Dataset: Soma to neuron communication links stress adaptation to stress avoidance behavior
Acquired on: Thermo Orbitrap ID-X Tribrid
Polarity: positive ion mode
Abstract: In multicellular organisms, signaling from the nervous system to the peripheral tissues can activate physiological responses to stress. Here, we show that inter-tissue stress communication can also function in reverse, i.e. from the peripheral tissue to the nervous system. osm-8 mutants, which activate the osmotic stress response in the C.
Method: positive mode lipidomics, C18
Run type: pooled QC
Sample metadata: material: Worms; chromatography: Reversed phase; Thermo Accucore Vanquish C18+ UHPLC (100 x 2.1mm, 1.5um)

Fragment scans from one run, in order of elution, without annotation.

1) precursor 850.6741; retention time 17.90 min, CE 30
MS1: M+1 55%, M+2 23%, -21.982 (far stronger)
Mass      Abundance
184.073   3
185.077   1
291.957   1
469.551   1
470.308   1
486.405   1
835.641   1
850.673   100

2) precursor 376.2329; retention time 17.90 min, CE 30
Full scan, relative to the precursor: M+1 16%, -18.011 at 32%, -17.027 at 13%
Mass      Abundance
52.939    25
59.060    51
88.112    100

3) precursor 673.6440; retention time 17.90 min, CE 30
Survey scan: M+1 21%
Mass      Abundance
82.942    23
89.059    27
250.255   25
251.258   28
268.265   30
269.269   46
270.270   36
637.619   38
654.637   29
655.635   100

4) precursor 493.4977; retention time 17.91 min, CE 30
Mass      Abundance
57.070    65
59.060    57
71.086    46
83.085    69
97.101    85
102.128   100
111.117   75
461.761   34

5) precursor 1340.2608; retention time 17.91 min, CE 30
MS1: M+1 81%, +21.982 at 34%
Mass      Abundance
184.073   77
339.242   78
564.544   72
588.055   96
1301.965  100

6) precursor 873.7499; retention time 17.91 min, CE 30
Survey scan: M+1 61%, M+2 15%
Mass      Abundance
180.959   15
212.108   14
250.253   100
365.396   12
451.924   14
630.623   34
632.639   17
648.619   15

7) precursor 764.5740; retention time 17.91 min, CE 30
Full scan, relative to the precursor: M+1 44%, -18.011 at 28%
Mass      Abundance
83.090    6
92.056    6
102.127   100
448.215   7

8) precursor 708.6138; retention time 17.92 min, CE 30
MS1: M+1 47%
Mass      Abundance
495.266   100
496.270   20
523.704   13
551.324   84
552.336   18
589.504   13
607.389   92
663.455   37
667.708   15
679.568   12

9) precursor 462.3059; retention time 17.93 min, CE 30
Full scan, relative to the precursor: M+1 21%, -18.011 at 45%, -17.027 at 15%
Mass      Abundance
59.060    44
88.112    100
102.128   72
146.913   27

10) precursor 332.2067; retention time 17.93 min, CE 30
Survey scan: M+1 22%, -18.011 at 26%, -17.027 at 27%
Mass      Abundance
60.069    58
67.012    47
70.074    46
88.112    100
139.003   46
243.973   52

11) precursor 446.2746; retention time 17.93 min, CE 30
Mass      Abundance
59.060    16
88.112    100
102.127   31
187.840   16

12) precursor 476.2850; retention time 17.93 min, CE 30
Mass      Abundance
59.060    79
88.112    100
93.960    51
102.128   61
159.892   48

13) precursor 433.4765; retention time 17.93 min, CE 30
Mass      Abundance
59.060    100
83.086    32
88.112    90
97.101    59
310.381   31
325.087   26

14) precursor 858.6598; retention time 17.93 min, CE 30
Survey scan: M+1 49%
Mass      Abundance
184.073   60
227.282   25
239.196   25
296.296   48
680.654   100

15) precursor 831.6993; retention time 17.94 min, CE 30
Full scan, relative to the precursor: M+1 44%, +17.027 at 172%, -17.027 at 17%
Mass      Abundance
121.052   7
184.073   100
250.253   15
251.258   10
477.477   7

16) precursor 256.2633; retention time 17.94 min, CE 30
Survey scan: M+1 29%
Mass      Abundance
74.968    14
147.902   12
256.264   100

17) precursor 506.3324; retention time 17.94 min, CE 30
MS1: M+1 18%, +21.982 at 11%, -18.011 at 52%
Mass      Abundance
69.663    26
83.661    21
88.112    100
166.548   23
202.485   24

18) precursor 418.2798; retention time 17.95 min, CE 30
Mass      Abundance
53.987    29
59.060    54
63.983    35
88.112    100
102.127   40

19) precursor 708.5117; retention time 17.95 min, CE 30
Mass      Abundance
151.921   17
495.268   84
551.324   100
556.476   16
588.505   20
607.390   84
663.458   56

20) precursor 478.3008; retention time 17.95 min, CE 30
Mass      Abundance
59.060    5
74.096    3
88.112    100
113.952   2
155.141   2

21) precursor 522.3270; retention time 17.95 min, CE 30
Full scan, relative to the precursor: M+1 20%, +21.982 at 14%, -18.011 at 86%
Mass      Abundance
88.112    100
145.917   30
164.922   26
179.805   30
231.868   29
324.376   30
474.982   27

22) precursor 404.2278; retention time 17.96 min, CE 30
Mass      Abundance
64.720    16
67.604    17
88.112    100
124.318   17
144.429   19
199.258   17
255.485   19
257.302   17

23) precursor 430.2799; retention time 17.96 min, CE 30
Mass      Abundance
60.742    19
69.845    20
88.112    100
102.128   35
238.747   20

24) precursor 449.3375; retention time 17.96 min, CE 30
Mass      Abundance
59.060    100
60.081    17
88.037    15
88.112    45

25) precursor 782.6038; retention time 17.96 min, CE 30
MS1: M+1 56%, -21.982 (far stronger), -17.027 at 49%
Mass      Abundance
120.966   65
164.008   85
184.073   29
194.080   22
297.242   22
619.602   79
641.583   24
739.564   100
782.609   64

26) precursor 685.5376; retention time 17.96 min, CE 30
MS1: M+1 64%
Mass      Abundance
93.010    95
178.986   86
390.216   100

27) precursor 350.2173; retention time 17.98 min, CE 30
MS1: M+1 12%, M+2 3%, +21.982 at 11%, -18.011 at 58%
Mass      Abundance
129.897   100

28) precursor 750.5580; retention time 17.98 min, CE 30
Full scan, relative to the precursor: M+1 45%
Mass      Abundance
88.112    100
97.065    3
185.099   3
352.261   3
383.834   2
613.967   2

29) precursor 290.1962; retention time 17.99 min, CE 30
Mass      Abundance
54.992    38
86.195    40
94.375    36
101.282   34
127.075   47
169.087   100

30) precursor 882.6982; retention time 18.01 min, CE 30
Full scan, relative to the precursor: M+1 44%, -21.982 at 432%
Mass      Abundance
98.078    5
116.076   1
175.935   1
184.073   5
606.888   1
882.699   100

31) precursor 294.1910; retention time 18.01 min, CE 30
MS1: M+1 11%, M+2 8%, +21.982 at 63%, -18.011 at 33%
Mass      Abundance
51.549    92
62.410    85
74.205    100
112.709   89
133.677   92
141.070   94
151.888   92
236.888   85

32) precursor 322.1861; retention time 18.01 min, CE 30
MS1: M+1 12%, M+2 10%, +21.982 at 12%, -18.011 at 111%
Mass      Abundance
52.298    92
56.658    100
61.603    98
64.491    94
75.535    89
119.530   100
131.908   97

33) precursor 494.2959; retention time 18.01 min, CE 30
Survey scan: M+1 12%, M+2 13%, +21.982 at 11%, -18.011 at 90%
Mass      Abundance
59.060    51
88.112    43
99.044    40
102.128   100

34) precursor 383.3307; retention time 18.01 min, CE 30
Mass      Abundance
72.525    15
88.112    20
93.186    15
93.324    15
110.218   15
117.792   14
124.694   14
383.329   100

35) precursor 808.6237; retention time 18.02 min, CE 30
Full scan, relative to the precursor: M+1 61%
Mass      Abundance
210.076   3
232.097   3
250.107   4
264.123   11
436.284   2
504.346   3
758.586   9
776.597   59
777.600   8
808.623   100

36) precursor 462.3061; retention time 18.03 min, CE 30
Mass      Abundance
58.882    18
65.582    20
88.112    100
102.128   48
108.628   20
167.300   19
170.727   21
176.979   20
220.299   20

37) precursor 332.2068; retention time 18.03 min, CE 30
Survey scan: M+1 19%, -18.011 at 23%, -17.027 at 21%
Mass      Abundance
63.370    44
75.605    43
86.186    43
88.112    100
177.052   48

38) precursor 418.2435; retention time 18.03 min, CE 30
Mass      Abundance
74.096    44
87.044    28
88.112    100
90.030    26
123.080   36

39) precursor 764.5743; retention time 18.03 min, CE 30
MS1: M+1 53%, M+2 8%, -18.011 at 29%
Mass      Abundance
85.080    5
90.274    5
102.128   100
184.436   5
203.356   5
417.479   5

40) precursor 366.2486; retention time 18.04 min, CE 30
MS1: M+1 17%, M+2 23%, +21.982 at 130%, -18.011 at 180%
Mass      Abundance
57.100    98
63.694    82
77.419    97
84.722    88
101.303   82
106.505   92
257.114   88
349.602   100

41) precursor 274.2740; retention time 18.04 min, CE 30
Mass      Abundance
101.060   23
113.060   19
224.132   17
239.129   42
274.274   100

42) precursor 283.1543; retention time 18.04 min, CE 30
Mass      Abundance
110.289   78
148.691   97
191.295   100

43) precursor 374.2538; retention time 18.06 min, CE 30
Mass      Abundance
74.096    26
88.112    100
332.927   26
371.713   26

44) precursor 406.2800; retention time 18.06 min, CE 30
Mass      Abundance
80.234    36
88.112    100
133.466   38
190.729   37
328.455   33

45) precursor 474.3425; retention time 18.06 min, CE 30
Mass      Abundance
54.607    17
59.060    38
59.266    18
63.278    18
76.381    19
88.112    100
102.128   25
151.664   20

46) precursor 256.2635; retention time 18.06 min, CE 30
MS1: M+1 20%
Mass      Abundance
50.940    13
50.966    14
65.978    14
77.885    13
138.072   12
145.892   13
194.010   19
201.134   12
245.753   13
256.263   100

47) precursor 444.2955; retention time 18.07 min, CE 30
Mass      Abundance
59.060    60
88.112    100
337.252   28
418.352   28

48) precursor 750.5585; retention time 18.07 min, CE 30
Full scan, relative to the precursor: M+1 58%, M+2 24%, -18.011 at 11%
Mass      Abundance
88.112    100
115.256   3
126.812   3
750.565   6

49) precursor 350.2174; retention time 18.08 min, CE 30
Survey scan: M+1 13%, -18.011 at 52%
Mass      Abundance
98.353    100
102.681   73
108.901   80
109.852   73
327.472   71

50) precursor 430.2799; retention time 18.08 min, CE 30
Mass      Abundance
59.060    26
60.617    23
71.160    23
88.112    100
153.236   24
274.683   24
322.542   26
335.526   23
340.376   23

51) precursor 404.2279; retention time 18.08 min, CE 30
Mass      Abundance
59.060    20
88.112    100
97.065    18
102.128   25

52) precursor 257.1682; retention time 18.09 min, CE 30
Mass      Abundance
98.971    15
163.212   12
175.091   16
257.167   100

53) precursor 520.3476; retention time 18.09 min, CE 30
Mass      Abundance
74.800    40
81.964    28
88.112    100
102.128   45
122.227   33
166.260   29

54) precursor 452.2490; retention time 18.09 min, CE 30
Mass      Abundance
89.059    88
101.017   38
133.086   57
239.150   100
293.251   38

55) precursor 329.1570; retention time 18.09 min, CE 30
Mass      Abundance
55.546    86
60.390    80
62.518    83
68.889    85
72.804    91
87.225    100
92.184    85
92.313    83
266.415   95
274.272   82

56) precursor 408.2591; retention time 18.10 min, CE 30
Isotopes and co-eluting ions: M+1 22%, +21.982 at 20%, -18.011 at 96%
Mass      Abundance
66.181    64
74.256    66
106.279   65
133.086   81
195.125   100
260.954   68

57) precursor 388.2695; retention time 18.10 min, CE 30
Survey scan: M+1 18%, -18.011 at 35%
Mass      Abundance
59.060    16
74.096    13
80.599    13
88.112    100
111.557   12
279.530   12

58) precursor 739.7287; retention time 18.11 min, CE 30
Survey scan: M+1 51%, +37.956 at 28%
Mass      Abundance
77.568    6
78.799    5
88.112    100
103.730   7
173.545   6
359.711   7

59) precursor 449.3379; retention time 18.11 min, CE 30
Mass      Abundance
53.665    14
59.060    100
82.013    18
88.112    65
111.736   16
298.620   15

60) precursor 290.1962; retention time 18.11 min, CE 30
Mass      Abundance
51.007    28
58.905    40
73.985    27
167.109   28
169.087   100
187.976   27

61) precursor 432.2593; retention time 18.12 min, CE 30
Mass      Abundance
88.112    100
106.920   15
138.174   13
355.281   16

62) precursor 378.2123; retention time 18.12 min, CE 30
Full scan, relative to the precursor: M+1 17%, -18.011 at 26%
Mass      Abundance
55.574    100

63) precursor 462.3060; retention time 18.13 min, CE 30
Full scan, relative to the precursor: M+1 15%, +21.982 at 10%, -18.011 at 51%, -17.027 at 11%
Mass      Abundance
88.112    100
97.065    33
102.127   78
174.978   36
416.399   31

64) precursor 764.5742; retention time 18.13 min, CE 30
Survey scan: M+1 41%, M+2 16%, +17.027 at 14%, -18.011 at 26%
Mass      Abundance
102.128   100
131.086   6
206.114   5
337.312   6

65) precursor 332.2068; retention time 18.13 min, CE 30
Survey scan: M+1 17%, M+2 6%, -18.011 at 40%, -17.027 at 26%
Mass      Abundance
57.259    51
88.112    100
121.509   39
135.110   45
146.293   46
168.571   43
310.644   42

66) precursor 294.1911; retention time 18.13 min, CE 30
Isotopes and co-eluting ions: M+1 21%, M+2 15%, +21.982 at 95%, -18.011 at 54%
Mass      Abundance
72.534    84
135.347   100

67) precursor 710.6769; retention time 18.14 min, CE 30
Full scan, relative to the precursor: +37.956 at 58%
Mass      Abundance
96.995    99
136.450   84
189.465   100
429.306   94

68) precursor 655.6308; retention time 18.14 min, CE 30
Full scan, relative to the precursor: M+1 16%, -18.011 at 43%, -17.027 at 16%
Mass      Abundance
149.013   57
202.932   57
250.253   100
251.256   89
284.832   56
287.275   65
337.165   56
584.335   61
637.635   97

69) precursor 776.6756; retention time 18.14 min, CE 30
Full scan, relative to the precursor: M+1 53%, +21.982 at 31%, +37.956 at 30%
Mass      Abundance
88.112    100
118.866   40
133.086   63
156.859   40
184.073   76
392.799   43
426.906   42
635.598   77

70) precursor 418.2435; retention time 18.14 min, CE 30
Mass      Abundance
74.096    33
88.112    100
102.128   56
163.212   26
262.907   31
281.176   29
293.160   30

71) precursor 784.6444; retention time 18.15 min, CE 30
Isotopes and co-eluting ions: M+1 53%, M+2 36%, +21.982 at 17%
Mass      Abundance
130.031   70
184.074   100
216.755   77
250.984   68
278.898   64

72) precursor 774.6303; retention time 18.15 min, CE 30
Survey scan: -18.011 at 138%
Mass      Abundance
148.854   26
184.074   100
197.081   36
382.896   25

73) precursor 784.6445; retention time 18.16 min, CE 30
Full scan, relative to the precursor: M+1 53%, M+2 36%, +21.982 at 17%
Mass      Abundance
113.244   48
184.073   100

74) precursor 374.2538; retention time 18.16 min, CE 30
Mass      Abundance
59.060    40
74.096    60
88.112    100
102.128   32
312.983   32
330.934   31

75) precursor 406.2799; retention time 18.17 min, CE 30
Mass      Abundance
88.112    100
88.889    29
187.132   30
259.309   33

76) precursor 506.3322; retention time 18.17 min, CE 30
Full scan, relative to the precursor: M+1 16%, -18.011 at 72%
Mass      Abundance
59.060    18
88.112    100
136.360   16
155.375   19

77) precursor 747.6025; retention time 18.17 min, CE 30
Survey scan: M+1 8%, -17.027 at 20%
Mass      Abundance
89.060    46
93.075    39
133.087   62
197.082   100
198.084   61
247.043   44
569.477   45

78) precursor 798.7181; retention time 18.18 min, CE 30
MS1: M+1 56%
Mass      Abundance
113.059   65
184.073   100
476.448   64
536.351   58

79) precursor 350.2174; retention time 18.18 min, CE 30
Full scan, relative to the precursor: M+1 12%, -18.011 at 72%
Mass      Abundance
53.693    80
62.953    94
65.214    82
92.611    79
123.081   100
250.738   87

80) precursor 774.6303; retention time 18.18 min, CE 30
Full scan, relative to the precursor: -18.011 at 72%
Mass      Abundance
184.073   91
195.002   28
348.699   33
421.507   32
424.686   29
528.253   29
573.182   29
639.465   29
715.623   100

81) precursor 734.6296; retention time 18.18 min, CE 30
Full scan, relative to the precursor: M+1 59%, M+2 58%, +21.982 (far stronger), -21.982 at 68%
Mass      Abundance
81.908    88
88.112    100
197.868   83
307.784   82
354.069   92
545.822   74

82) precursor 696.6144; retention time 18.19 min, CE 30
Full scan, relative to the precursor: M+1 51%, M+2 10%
Mass      Abundance
88.112    100
258.122   42
396.323   44
577.504   73

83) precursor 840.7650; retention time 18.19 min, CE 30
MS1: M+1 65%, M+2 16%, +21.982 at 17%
Mass      Abundance
88.112    100
699.631   24
700.632   7
762.308   5
763.885   7
800.125   6

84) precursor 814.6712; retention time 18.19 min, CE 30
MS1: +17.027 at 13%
Mass      Abundance
88.112    23
147.335   7
152.801   8
184.073   100
227.093   8
326.541   8
473.586   8

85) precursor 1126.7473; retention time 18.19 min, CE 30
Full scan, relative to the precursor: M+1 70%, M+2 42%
Mass      Abundance
119.086   100
127.857   19
130.159   17
133.065   21
427.751   18

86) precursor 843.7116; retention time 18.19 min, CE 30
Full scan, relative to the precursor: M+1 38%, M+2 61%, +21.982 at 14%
Mass      Abundance
184.073   100
238.254   15
239.255   7
250.253   85
251.256   40
268.263   7
633.642   6
645.638   27
647.649   8
663.649   9

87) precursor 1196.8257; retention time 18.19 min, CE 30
Mass      Abundance
152.941   76
222.326   100
352.469   79
550.415   81
778.759   76

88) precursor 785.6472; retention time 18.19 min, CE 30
Mass      Abundance
184.073   100
337.244   35
390.064   32
562.984   37

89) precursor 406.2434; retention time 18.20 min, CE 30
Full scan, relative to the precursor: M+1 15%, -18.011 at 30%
Mass      Abundance
88.112    100
97.190    13
98.219    13
102.128   15
146.236   12
177.682   12

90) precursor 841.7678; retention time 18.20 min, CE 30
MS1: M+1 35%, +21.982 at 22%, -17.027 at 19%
Mass      Abundance
88.112    39
184.073   18
238.255   17
250.253   100
268.263   10
449.934   7
644.636   27
662.647   8
700.633   16
732.902   8

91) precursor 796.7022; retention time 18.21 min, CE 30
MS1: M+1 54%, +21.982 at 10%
Mass      Abundance
104.905   68
131.876   70
184.073   100
250.252   78
258.192   77
357.964   75

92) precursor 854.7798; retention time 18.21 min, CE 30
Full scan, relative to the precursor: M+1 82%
Mass      Abundance
102.128   100
184.074   28
231.198   21
339.133   23
409.494   20
554.274   22

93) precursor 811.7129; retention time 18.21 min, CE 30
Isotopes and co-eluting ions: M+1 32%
Mass      Abundance
147.859   42
184.074   100
250.252   46
351.225   40

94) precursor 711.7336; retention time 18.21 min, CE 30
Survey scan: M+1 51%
Mass      Abundance
88.112    58
102.128   100
133.052   27
160.935   35
336.331   33
587.911   28

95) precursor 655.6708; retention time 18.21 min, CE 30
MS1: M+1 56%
Mass      Abundance
88.112    88
302.924   91
331.130   74
333.114   78
522.539   86
572.764   100

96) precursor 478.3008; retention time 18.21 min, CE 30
Mass      Abundance
88.112    100
102.127   3

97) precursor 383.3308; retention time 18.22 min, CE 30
Mass      Abundance
71.085    15
88.112    22
102.128   20
247.244   14
383.330   100

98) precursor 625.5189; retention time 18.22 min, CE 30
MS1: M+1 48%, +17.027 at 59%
Mass      Abundance
87.987    46
88.112    100
107.966   51
124.860   54
213.959   43

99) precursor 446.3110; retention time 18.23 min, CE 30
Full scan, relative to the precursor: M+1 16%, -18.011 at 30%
Mass      Abundance
61.069    7
88.112    100
102.127   39
150.127   7

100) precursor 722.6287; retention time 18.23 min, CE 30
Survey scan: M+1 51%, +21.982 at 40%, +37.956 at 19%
Mass      Abundance
102.128   100
139.075   87
449.022   89

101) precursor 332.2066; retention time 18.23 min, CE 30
Mass      Abundance
67.595    32
88.112    100
164.767   25
184.225   28

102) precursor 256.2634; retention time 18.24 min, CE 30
Mass      Abundance
55.949    14
63.999    13
143.997   12
256.264   100

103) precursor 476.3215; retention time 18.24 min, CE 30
Mass      Abundance
64.958    11
74.096    26
88.112    100
102.128   54

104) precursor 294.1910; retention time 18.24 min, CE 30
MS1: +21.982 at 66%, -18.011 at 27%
Mass      Abundance
71.302    92
98.194    100
201.429   95

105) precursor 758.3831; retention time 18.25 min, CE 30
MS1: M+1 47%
Mass      Abundance
167.197   29
184.074   41
210.181   23
286.901   25
441.513   22
758.384   100

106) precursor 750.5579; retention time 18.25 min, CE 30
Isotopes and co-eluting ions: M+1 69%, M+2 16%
Mass      Abundance
88.112    100
102.128   2
448.345   9
535.057   2
750.564   3

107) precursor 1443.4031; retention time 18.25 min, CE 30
Mass      Abundance
184.073   22
281.050   31
285.010   44
299.062   39
341.017   29
355.070   100
356.071   29
357.069   23
359.029   55
429.089   16

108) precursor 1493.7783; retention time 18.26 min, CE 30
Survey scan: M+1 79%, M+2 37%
Mass      Abundance
275.310   25
685.586   25
714.192   28
758.388   100

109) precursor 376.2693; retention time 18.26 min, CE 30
Mass      Abundance
60.163    14
62.072    13
66.066    13
88.112    100
130.529   13
161.488   15
177.399   15
250.480   14

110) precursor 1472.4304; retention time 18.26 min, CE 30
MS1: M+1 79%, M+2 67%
Mass      Abundance
184.074   100
248.448   58
816.974   58

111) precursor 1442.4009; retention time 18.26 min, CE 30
Mass      Abundance
184.074   63
225.044   17
267.000   13
281.052   24
285.009   36
299.062   22
341.019   30
355.070   100
359.028   51
429.090   19

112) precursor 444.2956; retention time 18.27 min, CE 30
Mass      Abundance
88.112    100
102.127   33
121.084   21
384.027   23

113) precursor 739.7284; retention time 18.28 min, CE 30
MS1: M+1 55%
Mass      Abundance
88.112    100

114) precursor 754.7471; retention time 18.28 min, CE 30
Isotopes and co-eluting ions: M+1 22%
Mass      Abundance
88.112    4
102.127   100
103.131   9
184.074   4
196.196   3
252.741   3
706.774   3

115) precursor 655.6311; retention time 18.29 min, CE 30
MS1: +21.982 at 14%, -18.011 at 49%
Mass      Abundance
239.257   15
250.253   59
251.257   76
252.260   30
268.263   39
269.266   29
286.274   35
287.276   20
619.619   32
637.631   100

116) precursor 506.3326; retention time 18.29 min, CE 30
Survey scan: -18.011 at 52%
Mass      Abundance
59.060    21
88.112    100
102.128   15

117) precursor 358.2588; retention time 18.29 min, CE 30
Mass      Abundance
66.316    22
74.216    23
88.112    100
124.549   27
158.436   24
169.280   21

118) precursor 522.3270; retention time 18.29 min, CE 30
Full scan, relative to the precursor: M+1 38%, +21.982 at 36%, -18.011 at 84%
Mass      Abundance
88.112    100
129.862   33
242.974   25
331.382   23
367.275   25
399.136   23
